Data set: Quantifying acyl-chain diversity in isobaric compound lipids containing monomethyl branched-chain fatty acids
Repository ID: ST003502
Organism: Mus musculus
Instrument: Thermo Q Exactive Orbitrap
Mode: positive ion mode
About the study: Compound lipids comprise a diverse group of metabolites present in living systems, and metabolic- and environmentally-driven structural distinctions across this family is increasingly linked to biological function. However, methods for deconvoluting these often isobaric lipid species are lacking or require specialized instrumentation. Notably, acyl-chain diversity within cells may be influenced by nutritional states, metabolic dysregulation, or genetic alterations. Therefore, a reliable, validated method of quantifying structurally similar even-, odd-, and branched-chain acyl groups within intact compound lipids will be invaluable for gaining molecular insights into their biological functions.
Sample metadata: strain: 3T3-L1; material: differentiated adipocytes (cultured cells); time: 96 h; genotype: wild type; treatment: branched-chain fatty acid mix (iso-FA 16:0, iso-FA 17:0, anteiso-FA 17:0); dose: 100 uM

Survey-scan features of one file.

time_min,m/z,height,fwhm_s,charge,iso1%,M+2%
28.04,894.885,4.6e5,6,1,60,27
28.04,951.836,4.1e5,9,1,68,30
28.06,946.879,3.6e6,10,1,66,-
28.06,824.806,3.3e6,7,1,54,19
28.06,829.762,1.1e6,7,1,55,18
28.06,807.778,4.2e5,7,1,68,-
28.10,872.822,4.3e5,7,1,74,26
28.10,836.807,3.2e5,8,1,68,-
28.12,899.804,4.5e5,9,1,69,27
28.16,825.772,9.2e5,3,1,33,-
28.17,793.711,3.4e5,3,-,-,-
28.21,891.857,7.0e5,14,-,-,-
28.25,820.739,3.5e6,3,1,54,-
28.25,850.785,3.1e6,3,1,57,-
28.25,836.770,3.0e6,3,1,55,-
28.25,848.770,2.9e6,3,1,60,-
28.25,824.768,2.3e6,3,1,46,15
28.25,834.754,2.2e6,3,1,56,-
28.25,808.739,1.8e6,3,1,54,-
28.25,862.786,1.5e6,3,1,67,-
28.25,794.723,1.3e6,3,1,51,-
28.25,876.800,1.3e6,3,1,54,-
28.25,846.754,1.1e6,3,1,67,-
28.25,810.753,1.0e6,3,-,-,-
28.25,818.723,9.9e5,3,1,57,-
28.25,890.854,9.9e5,14,-,-,-
28.25,806.723,9.6e5,3,1,47,-
28.25,796.738,7.8e5,3,1,47,-
28.25,792.707,6.8e5,3,1,60,-
28.25,874.785,6.1e5,4,1,60,-
28.25,832.739,4.7e5,3,1,61,-
28.25,860.769,4.7e5,3,1,61,-
28.25,853.803,4.2e5,8,-,-,-
28.25,780.707,3.3e5,3,1,60,-
28.26,838.822,1.2e6,7,1,61,17
28.26,843.777,4.5e5,8,1,62,20
28.27,1105.010,3.5e5,18,1,72,38
28.30,890.816,3.9e5,3,1,50,-
28.30,892.827,3.3e5,4,-,-,-
28.32,908.862,6.0e5,9,1,59,-
28.33,865.841,1.9e6,9,1,36,-
28.33,591.571,1.2e6,12,1,46,10
28.33,869.793,9.9e5,9,1,58,18
28.33,563.540,8.7e5,8,1,41,-
28.33,847.810,3.3e5,9,-,-,-
28.34,892.869,3.6e5,10,-,-,-
28.37,864.838,2.9e6,9,-,-,-
28.38,894.848,2.2e6,9,1,62,21
28.38,986.911,1.5e6,10,1,65,27
28.38,912.853,3.7e5,7,1,80,31
28.45,965.851,5.6e5,11,1,59,22
28.48,565.555,3.6e6,8,1,41,8
28.48,537.524,1.6e6,8,1,38,8
28.48,908.901,4.0e5,7,1,68,21
28.48,922.916,3.6e5,8,1,60,21
28.49,838.822,3.1e6,8,1,61,18
28.49,843.777,1.2e6,8,1,56,17
28.49,821.795,4.7e5,7,1,59,20
28.49,579.535,3.4e5,8,-,-,-
28.50,886.838,1.6e6,7,1,70,24
28.50,613.571,6.1e5,8,1,52,14
28.53,939.835,4.7e5,21,1,59,28
28.56,878.854,7.8e5,10,1,65,-
28.56,673.589,5.0e5,7,1,53,12
28.58,369.351,2.6e6,7,1,26,4
28.62,974.911,1.1e6,11,1,68,29
28.67,551.539,6.8e5,8,1,32,9
28.68,852.838,1.1e6,8,1,72,18
28.68,579.571,7.7e5,10,1,43,-
28.68,857.793,3.6e5,7,-,-,-
28.72,900.853,5.8e5,7,1,72,30
28.74,1004.958,3.3e5,15,1,75,33
28.75,864.801,1.6e6,1,1,53,-
28.75,851.789,1.6e6,1,1,68,29
28.75,838.784,1.3e6,1,1,56,16
28.75,825.773,1.0e6,1,-,-,-
28.75,878.815,9.9e5,1,1,52,-
28.75,890.816,5.6e5,1,1,62,-
28.75,792.707,4.5e5,1,-,-,-
28.75,906.845,4.3e5,1,-,-,-
28.75,904.831,3.4e5,13,-,-,-
28.75,875.789,3.3e5,1,-,-,-
28.81,822.754,3.6e6,3,1,55,-
28.81,908.864,3.2e6,9,1,61,19
28.81,820.739,2.7e6,3,1,53,-
28.81,848.770,2.4e6,3,1,61,-
28.81,850.785,2.3e6,6,1,67,-
28.81,836.770,2.3e6,5,1,60,-
28.81,824.768,1.9e6,3,1,50,15
28.81,834.754,1.7e6,3,1,50,-
28.81,864.801,1.3e6,3,1,60,28
28.81,862.786,1.3e6,3,1,58,-
28.81,808.739,1.3e6,3,1,51,-
28.81,876.801,1.1e6,3,1,57,-
28.81,794.723,9.0e5,3,1,59,-
28.81,846.755,8.3e5,3,-,-,-
28.81,810.753,8.3e5,3,1,42,16
28.81,818.723,6.7e5,5,1,59,-
28.81,874.786,5.2e5,3,1,58,-
28.81,890.816,5.2e5,3,1,64,-
28.81,892.831,5.0e5,3,1,53,-
28.81,792.707,4.9e5,3,1,54,-
28.81,879.819,4.5e5,6,-,-,-
28.81,807.727,3.8e5,3,-,-,-
28.81,853.803,3.7e5,6,-,-,-
28.81,832.739,3.6e5,3,1,65,-
28.81,860.771,3.4e5,3,1,61,-
28.81,904.831,3.4e5,3,-,-,-
28.83,913.819,3.5e5,9,1,66,21
28.86,369.351,2.4e6,6,1,30,5
28.87,888.853,5.7e5,7,1,80,-
28.91,847.757,6.1e5,5,-,-,-
28.93,834.827,1.1e6,8,1,60,19
28.93,852.838,4.9e5,7,1,66,-
28.94,948.895,1.4e6,21,1,71,25
28.99,794.723,7.6e5,2,-,-,-
29.01,922.879,6.8e5,10,1,65,21
29.01,918.885,3.9e5,12,1,78,-
29.05,836.769,2.0e6,3,-,-,-
29.05,820.739,2.0e6,3,1,60,-
29.05,848.770,1.9e6,3,1,57,-
29.05,862.785,9.4e5,3,1,59,-
29.05,846.754,7.4e5,3,1,52,-
29.05,825.773,7.1e5,3,1,27,-
29.05,818.723,6.7e5,3,-,-,-
29.05,874.786,4.6e5,3,1,59,-
29.05,807.727,3.2e5,3,-,-,-
29.06,822.754,2.6e6,3,-,-,-
29.06,850.785,2.0e6,3,-,-,-
29.06,834.754,1.2e6,3,1,61,-
29.06,864.800,1.1e6,3,-,-,-
29.06,809.742,5.2e5,3,-,-,-
29.06,792.707,3.4e5,3,1,62,-
29.08,369.351,9.9e5,6,1,31,5
29.08,928.919,4.7e5,7,1,62,-
29.08,827.798,4.3e5,7,1,58,17
29.08,914.903,3.1e5,7,-,-,-
29.15,893.873,3.4e5,15,-,-,-
29.19,892.869,5.9e5,14,-,-,-
29.23,989.930,5.6e5,23,-,-,-
29.25,988.927,8.8e5,9,-,-,-
29.28,922.879,9.0e5,7,1,65,24
29.29,818.723,5.0e5,5,1,57,-
29.29,874.786,4.0e5,2,-,-,-
29.35,866.853,5.9e5,7,1,59,21
29.35,593.586,4.2e5,7,1,47,10
29.45,807.726,3.1e5,3,-,-,-
29.48,824.768,3.1e6,2,1,50,14
29.48,834.754,3.0e6,2,1,58,-
29.48,808.738,2.5e6,2,1,53,-
29.48,864.800,2.2e6,2,1,56,29
29.48,862.786,2.1e6,2,1,60,-
29.48,794.723,1.8e6,2,1,53,-
29.48,846.754,1.7e6,2,1,54,-
29.48,876.801,1.7e6,2,1,61,-
29.48,806.723,1.4e6,2,1,56,-
29.48,810.753,1.4e6,2,1,53,-
29.48,878.816,1.3e6,2,1,56,-
29.48,818.723,1.3e6,2,1,71,-
29.48,796.737,1.1e6,2,1,51,-
29.48,792.707,9.0e5,2,1,56,-
29.48,874.785,8.7e5,2,1,63,-
29.48,890.817,7.9e5,2,1,60,-
29.48,892.831,7.2e5,2,1,52,-
29.48,832.739,6.5e5,2,1,62,-
29.48,860.770,5.4e5,2,1,78,-
29.48,906.847,5.2e5,2,1,54,-
29.48,936.894,4.8e5,9,1,69,28
29.48,904.833,4.8e5,2,1,62,-
29.48,780.707,4.8e5,2,1,49,-
29.48,549.488,4.0e5,2,1,36,-
29.48,902.816,3.7e5,2,-,-,-
29.48,766.691,3.6e5,2,1,42,-
29.48,918.848,3.1e5,2,-,-,-
29.48,782.722,3.1e5,2,1,47,-
29.52,962.911,2.3e6,9,1,70,26
29.53,824.769,3.6e6,2,1,51,15
29.53,848.770,3.6e6,2,1,57,-
29.53,864.801,2.8e6,2,1,61,-
29.53,838.784,2.5e6,2,1,53,15
29.53,834.754,2.2e6,2,1,65,-
29.53,862.786,2.0e6,2,1,53,-
29.53,808.739,1.9e6,2,1,53,-
29.53,878.816,1.9e6,2,1,52,27
29.53,876.801,1.9e6,2,1,63,-
29.53,794.723,1.4e6,2,1,52,-
29.53,810.754,1.3e6,2,1,54,16
29.53,846.755,1.2e6,2,1,59,-
29.53,818.723,1.0e6,2,1,57,-
29.53,806.723,9.8e5,2,1,50,-
29.53,890.817,9.4e5,2,1,68,-
29.53,892.832,9.1e5,2,1,58,-
29.53,796.738,8.8e5,2,1,46,-
29.53,874.786,7.4e5,2,1,61,-
29.53,906.846,6.8e5,2,1,50,-
29.53,792.708,6.3e5,2,1,57,-
29.53,904.832,5.6e5,2,1,67,-
29.53,832.739,5.1e5,2,1,51,-
29.53,860.770,5.0e5,2,1,60,-
29.53,920.862,3.9e5,2,1,63,-
29.53,780.707,3.9e5,2,-,-,-
29.53,827.709,3.8e5,2,1,48,-
29.53,902.816,3.6e5,2,1,68,-
29.53,855.741,3.4e5,2,1,56,-
29.53,934.878,3.4e5,2,1,58,-
29.53,825.695,3.2e5,2,-,-,-
29.53,549.488,3.2e5,2,-,-,-
29.53,782.723,3.1e5,2,-,-,-
29.53,918.848,3.1e5,2,1,67,-
29.65,850.784,1.7e6,2,1,55,-
29.65,820.738,1.5e6,3,1,60,-
29.65,836.769,1.5e6,2,1,51,-
29.65,848.770,1.4e6,3,1,60,-
29.65,823.758,1.2e6,2,-,-,-
29.65,824.768,1.1e6,2,-,-,-
29.65,834.754,9.9e5,3,1,58,-
29.65,808.738,8.8e5,2,-,-,-
29.65,838.784,7.2e5,2,1,50,-
29.65,878.816,5.9e5,2,-,-,-
29.65,865.804,5.8e5,2,-,-,-
29.65,810.753,4.7e5,3,-,-,-
29.65,818.723,4.6e5,2,-,-,-
29.65,863.789,4.5e5,3,-,-,-
29.70,936.895,1.6e6,8,-,-,-
29.70,976.926,5.6e5,9,1,73,29
29.70,938.902,3.7e5,8,1,23,-
29.72,937.899,1.0e6,8,-,-,-
29.76,850.785,1.4e6,4,1,60,-
29.76,864.801,8.7e5,4,1,55,-
29.76,838.784,6.9e5,4,1,48,-
29.76,878.816,5.5e5,4,1,61,-
29.76,825.773,5.0e5,3,-,-,-
29.85,863.861,5.6e5,8,1,35,-
29.86,950.910,4.7e5,9,-,-,-
29.87,862.858,9.3e5,9,-,-,-
29.87,951.914,3.1e5,8,1,36,13
29.93,956.951,3.5e5,8,1,60,25
29.96,822.754,1.4e6,2,-,-,-
29.96,850.785,1.1e6,2,1,56,-
29.96,836.769,1.0e6,2,-,-,-
29.96,849.773,5.7e5,2,-,-,-
29.96,838.784,4.9e5,2,1,44,13
29.96,865.805,3.6e5,2,-,-,-
29.96,806.723,3.3e5,2,-,-,-
29.96,863.789,3.2e5,2,-,-,-
29.96,818.723,3.1e5,2,1,44,-
30.08,822.753,2.7e6,1,1,60,-
30.08,820.738,2.1e6,1,1,59,-
30.08,848.769,2.0e6,1,1,52,-
30.08,836.769,2.0e6,1,1,53,-
30.08,850.785,1.8e6,2,1,63,-
30.08,834.754,1.4e6,1,1,55,-
30.08,808.738,1.1e6,1,1,51,-
30.08,864.800,1.0e6,2,1,49,-
30.08,862.785,9.6e5,1,1,66,-
30.08,876.801,8.2e5,1,1,56,-
30.08,794.723,7.1e5,1,1,62,-
30.08,810.753,6.7e5,1,1,40,12
30.08,846.754,6.7e5,1,1,61,-
30.08,878.816,6.4e5,2,1,47,-
30.08,818.723,6.2e5,1,1,56,-
30.08,806.723,5.7e5,1,1,65,-
30.08,796.737,4.1e5,1,1,62,-
30.08,792.707,4.1e5,1,1,58,-
30.08,874.786,3.7e5,2,1,63,-
30.08,892.831,3.3e5,3,1,71,-
30.18,950.910,3.7e5,8,1,64,28
30.37,822.754,1.7e6,2,-,-,-
30.37,850.785,1.5e6,2,1,57,-
30.37,836.769,1.2e6,2,-,-,-
30.37,824.769,1.0e6,2,1,57,-
30.37,864.801,7.9e5,2,1,59,-
30.37,849.773,6.6e5,2,-,-,-
30.37,808.738,6.5e5,2,-,-,-
30.37,862.786,6.3e5,2,1,58,-
30.37,990.942,6.2e5,8,1,70,25
30.37,838.783,6.2e5,2,1,51,-
30.37,878.816,5.2e5,2,1,66,-
30.37,794.723,4.7e5,2,-,-,-
30.37,835.758,4.3e5,2,-,-,-
30.37,846.754,4.3e5,2,1,61,-
30.37,806.723,3.9e5,2,1,52,-
30.37,818.723,3.6e5,2,1,53,-
30.37,877.803,3.4e5,2,-,-,-
30.48,822.754,2.3e6,2,1,55,-
30.48,850.785,2.1e6,2,1,59,-
30.48,836.769,1.9e6,2,1,51,-
30.48,824.768,1.5e6,2,1,55,16
30.48,820.739,1.4e6,2,1,59,-
30.48,848.770,1.4e6,2,1,57,-
30.48,864.800,1.4e6,2,1,62,-
30.48,838.784,1.1e6,2,1,50,-
30.48,834.754,9.1e5,2,1,57,-
30.48,878.816,8.4e5,2,1,53,-
30.48,808.738,8.3e5,2,1,51,-
30.48,862.785,7.5e5,2,1,70,-
30.48,876.801,7.4e5,2,1,66,-
30.48,810.754,5.9e5,2,1,49,-
30.48,794.723,5.5e5,2,1,49,-
30.48,846.754,4.7e5,2,1,72,-
30.48,892.831,4.5e5,2,1,54,-
30.48,890.817,4.5e5,2,1,71,-
30.48,796.737,4.4e5,2,1,51,10
30.48,806.723,3.8e5,2,1,47,-
30.48,818.723,3.7e5,2,1,58,-
30.48,874.786,3.3e5,2,1,59,-
30.48,906.846,3.1e5,2,1,64,-
30.48,904.832,3.1e5,2,1,50,-
30.65,964.926,4.1e5,9,-,-,-
30.93,820.739,2.9e6,2,1,55,-
30.93,850.785,2.6e6,2,1,54,-
30.93,848.769,2.5e6,2,1,58,-
30.93,836.769,2.4e6,2,1,53,-
30.93,824.768,1.7e6,2,1,56,16
30.93,834.754,1.7e6,2,1,57,-
30.93,808.738,1.6e6,2,1,50,-
30.93,864.800,1.3e6,2,1,56,26
30.93,862.785,1.2e6,2,1,58,-
30.93,838.783,1.1e6,2,1,51,15
30.93,794.723,1.1e6,2,1,49,-
30.93,846.754,1.1e6,2,1,49,-
30.93,876.801,1.0e6,2,1,62,-
30.93,818.723,9.0e5,2,1,54,-
30.93,806.723,8.1e5,2,1,55,-
30.93,810.753,7.4e5,2,1,55,-
30.93,878.815,7.2e5,2,1,55,-
30.93,792.707,5.9e5,2,1,70,-
30.93,796.738,5.8e5,2,1,51,-
30.93,890.817,5.4e5,2,1,50,-
30.93,874.786,4.8e5,2,1,64,-
30.93,892.832,4.0e5,2,1,60,-
30.93,832.739,3.9e5,2,1,58,-
30.93,860.770,3.7e5,2,1,59,-
30.93,904.833,3.3e5,2,1,64,-
30.93,906.847,3.1e5,2,1,53,-
31.12,838.784,4.9e5,2,-,-,-
31.12,825.773,3.5e5,2,-,-,-
31.17,836.769,9.0e5,2,1,56,-
31.17,824.769,7.1e5,2,-,-,-
31.17,823.758,6.8e5,2,-,-,-
31.17,849.773,5.5e5,2,-,-,-
31.17,808.739,5.1e5,2,1,53,-
31.17,851.789,4.8e5,3,-,-,-
31.17,821.742,4.7e5,3,-,-,-
31.17,864.800,4.4e5,3,1,65,-
31.17,862.786,4.3e5,2,1,72,-
31.17,794.723,3.8e5,2,1,45,-
31.17,846.754,3.5e5,2,1,53,-
31.17,878.816,3.4e5,3,-,-,-
31.17,810.753,3.0e5,2,1,59,-
31.31,822.754,1.9e6,2,1,53,-
31.31,850.785,1.7e6,2,1,59,-
31.31,836.770,1.4e6,2,1,53,-
31.31,820.739,1.4e6,2,1,49,-
31.31,824.769,1.3e6,2,1,49,13
31.31,848.770,1.2e6,2,1,64,-
31.31,864.801,1.1e6,2,1,63,-
31.31,838.784,8.9e5,2,1,51,14
31.31,834.755,8.3e5,2,1,57,-
31.31,808.739,7.0e5,2,1,57,-
31.31,876.801,6.8e5,2,1,62,-
31.31,862.786,6.6e5,2,1,58,-
31.31,878.816,5.9e5,2,1,56,-
31.31,794.723,4.8e5,2,1,51,-
31.31,846.754,4.6e5,2,1,68,-
31.31,810.754,4.4e5,2,1,62,15
31.31,892.832,3.8e5,2,1,56,-
31.31,890.817,3.5e5,2,1,66,-
31.31,818.724,3.4e5,2,1,58,-
31.31,806.723,3.3e5,3,1,68,-
31.31,792.707,3.1e5,2,1,35,-
31.40,838.784,4.6e5,2,-,-,-
31.40,852.799,3.8e5,2,1,53,-
31.94,850.784,1.9e6,1,1,57,-
31.94,822.754,1.8e6,1,1,61,-
31.94,836.769,1.5e6,1,1,60,-
31.94,824.769,1.4e6,1,1,54,15
31.94,820.739,1.3e6,1,1,56,-
31.94,848.769,1.3e6,1,1,57,-
31.94,864.800,1.2e6,1,1,59,28
31.94,838.784,9.5e5,1,1,56,17
31.94,834.754,8.1e5,1,1,56,-
31.94,878.816,7.8e5,1,1,52,28
31.94,876.801,7.5e5,1,1,58,-
31.94,862.785,7.2e5,1,1,59,-
31.94,808.738,6.6e5,1,1,59,-
31.94,810.754,4.7e5,1,1,50,-
31.94,846.754,4.5e5,1,1,75,-
31.94,794.722,4.5e5,1,1,51,-
31.94,818.723,3.5e5,1,1,60,-
31.94,892.831,3.4e5,1,1,68,-
31.94,890.816,3.3e5,1,1,86,-
31.94,796.738,3.3e5,1,1,57,-
31.98,822.754,1.3e6,1,1,54,-
31.98,820.738,1.0e6,1,1,58,-
31.98,851.789,5.6e5,1,1,58,-
31.98,837.773,5.3e5,1,-,-,-
31.98,808.738,5.2e5,1,-,-,-
31.98,862.786,4.2e5,1,-,-,-
31.98,846.754,3.5e5,1,1,62,-
31.98,825.772,3.5e5,1,-,-,-
